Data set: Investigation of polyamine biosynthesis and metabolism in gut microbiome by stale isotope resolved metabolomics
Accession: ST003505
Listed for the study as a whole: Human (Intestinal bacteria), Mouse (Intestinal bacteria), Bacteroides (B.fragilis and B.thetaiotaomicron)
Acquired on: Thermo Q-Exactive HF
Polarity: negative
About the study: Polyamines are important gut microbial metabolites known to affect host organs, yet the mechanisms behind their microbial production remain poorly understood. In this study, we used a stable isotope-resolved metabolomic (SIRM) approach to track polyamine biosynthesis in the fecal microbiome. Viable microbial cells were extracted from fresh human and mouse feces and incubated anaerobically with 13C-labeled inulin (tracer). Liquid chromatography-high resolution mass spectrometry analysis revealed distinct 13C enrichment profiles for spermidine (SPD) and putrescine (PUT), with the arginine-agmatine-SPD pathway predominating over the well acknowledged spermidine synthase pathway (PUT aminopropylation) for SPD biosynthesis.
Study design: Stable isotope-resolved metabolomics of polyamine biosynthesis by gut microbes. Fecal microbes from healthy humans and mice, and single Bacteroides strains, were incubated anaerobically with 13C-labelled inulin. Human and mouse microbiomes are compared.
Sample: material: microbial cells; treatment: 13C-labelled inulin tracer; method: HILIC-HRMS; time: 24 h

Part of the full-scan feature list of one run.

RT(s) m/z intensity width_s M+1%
865 91.020 6.2e6 4 -
865 61.986 4.2e6 5 -
865 96.967 3.2e6 2 -
865 101.058 2.8e6 6 7
865 61.994 2.2e6 6 -
865 68.994 2.2e6 2 -
865 115.074 1.8e6 5 -
865 84.007 9.7e5 12 2
865 93.032 9.1e5 2 -
865 112.935 7.9e5 2 -
867 96.967 1.9e6 3 -
867 68.994 1.6e6 2 -
867 112.935 7.2e5 2 -
867 93.032 5.3e5 4 -
869 112.935 6.9e5 2 -
870 96.967 2.2e6 3 -
870 101.058 2.1e6 2 -
870 115.074 1.5e6 3 -
871 68.994 1.3e6 3 -
871 112.935 7.2e5 3 -
871 84.007 5.4e5 3 -
874 61.004 7.3e5 4 -
874 112.935 8.5e5 3 -
874 84.007 4.8e5 3 -
876 91.020 6.3e6 2 2
876 61.986 4.6e6 24 2
876 96.967 3.3e6 1 -
876 101.058 3.0e6 18 -
876 68.994 2.4e6 4 -
876 65.012 2.1e6 3 3
876 88.986 1.6e6 2 -
876 87.043 9.6e5 3 -
876 94.978 6.2e5 2 -
876 96.958 5.7e5 3 -
876 100.983 4.9e5 4 -
876 59.012 7.8e5 7 -
876 121.027 6.9e5 12 -
876 143.105 6.0e5 6 -
878 91.020 5.4e6 2 -
878 96.967 2.7e6 9 -
878 68.994 1.7e6 3 -
878 115.074 1.7e6 3 -
878 62.995 1.4e6 2 -
878 93.032 7.3e5 3 -
880 115.074 1.8e6 7 -
880 65.012 1.4e6 5 -
880 165.038 1.6e6 67 -
880 171.136 1.0e6 108 -
880 112.935 9.8e5 4 -
880 143.105 7.3e5 15 -
882 91.020 3.1e6 2 -
883 61.994 1.6e6 1 -
883 93.032 6.6e5 2 -
883 112.935 9.9e5 2 -
884 91.020 6.2e6 5 -
884 61.994 2.1e6 4 -
884 68.994 1.9e6 5 -
884 62.995 1.7e6 20 -
884 88.986 1.3e6 4 3
884 84.007 1.0e6 6 -
884 93.032 8.8e5 4 -
885 112.935 1.0e6 10 -
885 65.012 1.3e6 5 -
887 68.994 1.2e6 2 -
887 88.986 7.4e5 2 -
888 68.994 1.7e6 3 3
888 65.012 1.5e6 3 5
888 88.986 8.9e5 3 -
888 93.032 7.0e5 3 -
888 84.007 6.7e5 3 -
888 121.027 6.0e5 4 -
889 59.012 6.9e5 9 6
890 101.058 2.0e6 3 -
890 96.967 1.6e6 2 -
891 65.012 1.3e6 2 -
891 121.027 6.6e5 8 -
891 59.012 6.0e5 3 -
891 115.074 1.6e6 2 -
892 96.967 1.4e6 2 -
893 91.020 4.3e6 2 2
894 101.058 2.3e6 4 -
894 91.020 4.8e6 3 2
894 61.986 3.2e6 6 -
894 96.967 2.0e6 11 -
894 68.994 1.8e6 5 -
894 115.074 1.6e6 3 -
894 112.935 1.0e6 4 -
894 88.986 9.5e5 10 -
895 101.058 1.5e6 3 -
897 61.986 2.4e6 2 -
898 91.020 4.3e6 7 -
898 101.058 2.4e6 2 -
898 68.994 1.9e6 6 -
898 65.012 1.4e6 8 4
898 59.012 7.7e5 4 -
898 87.043 6.5e5 8 -
898 143.105 5.7e5 7 -
899 61.986 3.2e6 12 -
900 101.058 1.9e6 2 -
900 59.012 5.2e5 2 -
901 65.012 1.0e6 2 -
902 145.096 8.8e6 6 7
902 167.994 1.5e6 5 -
902 115.074 1.4e6 3 -
903 101.058 2.0e6 4 -
903 68.994 1.6e6 2 -
903 65.012 1.3e6 2 -
903 62.995 1.1e6 7 -
903 59.012 6.7e5 2 -
904 59.012 6.3e5 4 -
905 59.012 5.1e5 1 -
906 114.931 1.5e6 3 -
906 61.004 7.2e5 2 -
907 61.995 1.2e6 1 -
907 101.058 1.5e6 4 -
907 65.012 1.1e6 3 -
907 61.004 5.7e5 2 -
907 87.043 4.8e5 4 -
908 145.096 2.0e6 4 -
908 101.058 1.5e6 1 -
908 96.967 9.8e5 3 -
909 68.994 1.3e6 5 -
909 59.012 5.4e5 3 8
910 80.963 5.6e5 2 -
911 144.907 2.1e6 1 -
911 61.986 2.1e6 4 -
911 68.994 1.7e6 4 -
911 59.012 8.3e5 5 -
911 111.927 7.0e5 3 16
911 121.027 6.0e5 12 -
912 115.074 1.6e6 9 -
912 114.939 4.9e5 3 -
912 61.994 1.5e6 2 -
913 145.096 1.5e6 2 -
914 68.994 1.2e6 2 -
914 167.994 1.6e6 3 -
914 61.995 1.0e6 2 -
915 111.927 9.2e5 3 -
916 101.058 2.4e6 8 -
916 113.934 2.3e6 5 -
916 68.994 2.0e6 3 -
916 65.012 1.7e6 7 3
916 62.995 1.5e6 2 -
916 145.096 1.1e6 4 -
916 79.955 1.0e6 7 -
916 146.903 9.4e5 11 -
916 84.007 9.3e5 34 -
916 93.032 8.2e5 20 10
916 111.945 5.2e5 5 -
917 112.940 4.9e5 4 -
918 62.995 9.2e5 3 -
918 112.967 7.0e5 5 -
918 112.931 7.7e5 8 -
919 144.907 6.6e6 11 -
919 226.879 5.5e6 13 -
919 210.912 4.9e6 12 -
919 324.856 3.1e6 12 -
919 65.012 1.2e6 1 -
919 114.939 6.5e5 2 -
919 326.851 5.2e5 12 -
919 176.879 4.7e5 9 -
920 80.963 6.3e6 11 -
920 61.986 2.6e6 11 -
920 101.058 2.5e6 2 -
920 113.934 2.1e6 8 4
920 68.994 2.0e6 3 -
920 115.074 1.6e6 6 -
920 96.967 1.4e6 8 -
920 111.927 1.3e6 6 -
920 228.875 9.6e5 13 -
920 112.931 8.0e5 8 -
920 112.931 8.0e5 6 -
920 59.012 7.6e5 9 -
920 112.939 7.4e5 7 -
920 96.958 7.4e5 10 -
920 111.945 7.1e5 4 8
920 112.903 6.2e5 8 -
920 299.968 5.9e5 14 -
920 271.937 5.5e5 14 -
922 91.020 5.2e6 13 3
922 101.058 2.2e6 4 -
922 68.994 1.9e6 3 -
923 121.027 6.1e5 9 12
923 111.927 7.6e5 5 -
924 68.994 1.3e6 1 -
924 61.995 1.2e6 2 -
927 144.907 1.7e6 3 -
927 65.012 1.1e6 3 -
927 59.012 5.1e5 3 -
927 101.058 2.0e6 2 -
928 114.931 3.9e6 2 -
928 115.074 1.7e6 4 -
928 121.027 6.6e5 2 -
928 248.861 5.7e5 7 -
929 96.967 8.7e5 2 -
930 121.027 4.8e5 1 14
930 61.994 2.1e6 1 -
930 114.931 1.9e6 1 -
931 101.058 2.9e6 6 -
931 68.994 2.3e6 9 -
931 96.967 1.7e6 2 -
931 65.012 1.4e6 7 -
931 84.007 9.8e5 10 -
931 93.032 9.3e5 2 6
931 88.986 8.8e5 8 -
931 87.043 8.8e5 16 3
931 143.105 6.5e5 33 -
931 94.978 5.3e5 3 -
931 112.983 4.7e5 19 -
932 114.931 1.1e6 2 -
933 191.017 5.0e5 4 11
935 131.080 6.5e5 5 -
936 61.995 9.1e5 1 -
936 59.012 6.0e5 4 -
937 167.994 1.5e6 14 -
937 174.105 6.7e5 18 -
937 91.020 5.3e6 7 -
937 61.986 3.3e6 14 -
937 101.058 2.3e6 3 7
937 68.994 1.9e6 4 -
937 115.074 1.6e6 5 -
937 84.007 9.0e5 7 -
937 131.080 8.2e5 2 -
937 59.012 7.4e5 2 -
937 93.032 6.8e5 4 -
938 61.995 1.1e6 2 -
939 93.032 5.0e5 2 -
939 61.004 7.2e5 1 -
940 131.080 6.9e5 2 -
940 68.994 1.5e6 5 -
940 115.074 1.4e6 6 -
940 93.032 5.9e5 4 -
941 173.102 8.3e6 14 -
941 131.080 8.3e5 3 -
942 65.012 1.1e6 3 -
944 61.995 1.0e6 1 -
944 101.058 2.4e6 7 -
944 68.994 1.7e6 2 -
944 84.007 7.7e5 9 -
944 87.043 6.6e5 4 -
944 59.012 6.4e5 2 -
946 96.967 1.4e6 11 -
946 61.995 1.3e6 2 -
946 121.027 6.2e5 10 -
947 91.020 5.5e6 6 -
947 61.994 2.1e6 10 -
948 115.074 1.2e6 2 -
948 59.012 6.0e5 1 -
949 65.012 1.1e6 4 5
950 96.967 7.9e5 1 -
951 68.994 1.3e6 3 -
951 59.012 6.4e5 6 -
952 96.967 1.3e6 3 -
953 91.020 4.5e6 8 -
953 101.058 2.0e6 3 -
953 68.994 1.7e6 2 -
953 115.074 1.4e6 6 -
953 65.012 1.3e6 4 -
953 84.007 8.3e5 5 -
953 88.986 7.0e5 22 -
953 93.032 6.1e5 4 -
953 121.027 5.0e5 2 -
954 96.967 1.0e6 5 -
956 65.012 9.7e5 3 -
956 61.995 9.5e5 1 -
957 121.027 4.7e5 2 -
957 68.994 1.3e6 2 -
957 115.074 1.1e6 2 -
958 115.074 9.4e5 2 -
958 68.994 1.2e6 3 -
958 65.012 1.0e6 5 -
960 84.007 5.3e5 4 -
962 61.995 1.1e6 1 -
963 61.986 3.3e6 7 -
963 68.994 2.0e6 4 1
963 96.967 1.4e6 5 -
963 93.032 7.5e5 5 -
964 61.994 2.1e6 3 -
964 65.012 1.2e6 4 -
964 59.012 6.1e5 9 -
964 101.059 1.2e6 3 -
965 61.994 1.0e6 2 -
966 68.994 1.4e6 2 -
966 96.967 9.6e5 2 -
967 91.020 5.9e6 5 -
967 101.058 2.7e6 3 -
967 115.074 1.9e6 8 5
967 96.967 1.7e6 2 -
967 165.038 1.6e6 56 -
967 65.012 1.6e6 4 -
967 88.986 9.1e5 6 -
967 87.043 8.8e5 29 -
967 121.027 7.6e5 11 7
967 59.012 7.4e5 2 -
967 143.105 7.2e5 16 11
967 191.017 5.7e5 54 -
967 100.983 5.1e5 8 -
967 112.983 4.5e5 25 -
969 62.995 8.1e5 4 -
969 61.004 6.0e5 3 -
970 61.986 3.9e6 5 -
972 68.994 1.4e6 2 -
972 101.058 2.0e6 9 -
972 65.012 1.1e6 6 4
972 62.995 1.1e6 1 -
972 59.012 6.3e5 5 -
972 93.032 5.7e5 7 8
972 121.027 5.3e5 4 -
973 143.105 4.8e5 4 -
973 91.020 3.6e6 5 -
973 61.995 1.4e6 1 -
974 68.994 1.4e6 4 -
975 61.995 9.1e5 1 -
976 59.012 5.6e5 3 -
976 93.032 5.3e5 1 -
978 68.994 1.5e6 4 -
978 115.074 1.3e6 3 -
978 96.967 1.0e6 1 -
978 59.012 5.7e5 5 -
980 115.074 1.3e6 2 -
980 65.012 1.0e6 4 -
981 91.020 3.0e6 2 -
981 68.994 1.3e6 2 -
981 93.032 5.5e5 6 -
981 91.020 3.1e6 3 -
983 115.074 1.3e6 3 -
983 121.027 5.4e5 9 -
983 143.105 5.3e5 10 -
983 59.012 4.6e5 2 -
984 61.986 2.9e6 10 -
984 68.994 1.3e6 3 -
984 65.012 9.6e5 6 4
985 59.012 5.4e5 5 -
985 101.058 1.3e6 1 -
985 121.027 4.7e5 3 -
987 101.058 1.8e6 5 -
987 68.994 1.4e6 6 -
987 96.967 1.0e6 7 -
987 88.986 5.8e5 27 -
987 93.032 5.3e5 8 -
989 61.004 6.5e5 1 -
990 61.004 6.7e5 1 -
990 143.105 4.7e5 4 -
991 91.020 3.3e6 2 -
991 121.027 4.7e5 4 -
991 61.994 1.3e6 4 -
991 115.074 1.1e6 7 -
991 61.004 7.9e5 1 -
991 61.986 2.7e6 6 -
991 96.967 1.0e6 7 -
991 65.012 9.9e5 5 -
991 59.012 5.8e5 4 -
992 61.994 1.1e6 1 -
993 68.994 1.4e6 4 2
993 61.994 1.2e6 2 -
993 84.007 6.6e5 17 -
993 87.043 5.5e5 20 -
993 93.032 5.3e5 8 -
993 143.105 4.8e5 6 -
995 84.007 5.1e5 3 -
995 59.012 5.3e5 4 -
996 68.994 1.2e6 2 -
997 101.058 1.4e6 4 -
997 91.020 3.2e6 2 -
997 121.027 5.1e5 6 -
998 84.007 5.2e5 4 -
999 68.994 1.3e6 2 -
999 96.967 9.0e5 4 -
999 87.043 4.9e5 6 8
999 166.997 5.5e5 8 -
999 121.027 4.5e5 2 -
1000 91.020 2.7e6 3 -
1000 65.012 1.1e6 11 -
1000 59.012 6.0e5 5 -
1002 115.074 1.2e6 2 -
1002 68.994 1.4e6 3 -
1002 143.105 6.6e5 8 -
1002 121.027 5.8e5 8 10
1003 61.986 3.1e6 3 -
1003 59.012 5.9e5 2 -
1004 65.012 1.1e6 3 -
1006 91.020 4.3e6 7 2
1007 61.986 3.0e6 4 -
1007 101.058 2.0e6 10 -
1007 68.994 1.6e6 2 1
1007 61.994 1.5e6 4 -
1007 65.012 1.2e6 2 4
1007 84.007 7.2e5 7 -
1007 59.012 6.0e5 4 -
1007 93.032 5.9e5 9 -
1007 87.043 6.4e5 6 -
1010 61.995 9.3e5 1 -
1010 65.012 9.3e5 2 -
1011 91.020 4.0e6 8 -
1011 61.986 2.6e6 7 -
1011 101.058 1.7e6 5 -
1011 68.994 1.4e6 3 1
1012 61.995 1.0e6 1 -
1013 84.007 5.4e5 7 -
1013 68.994 1.4e6 3 -
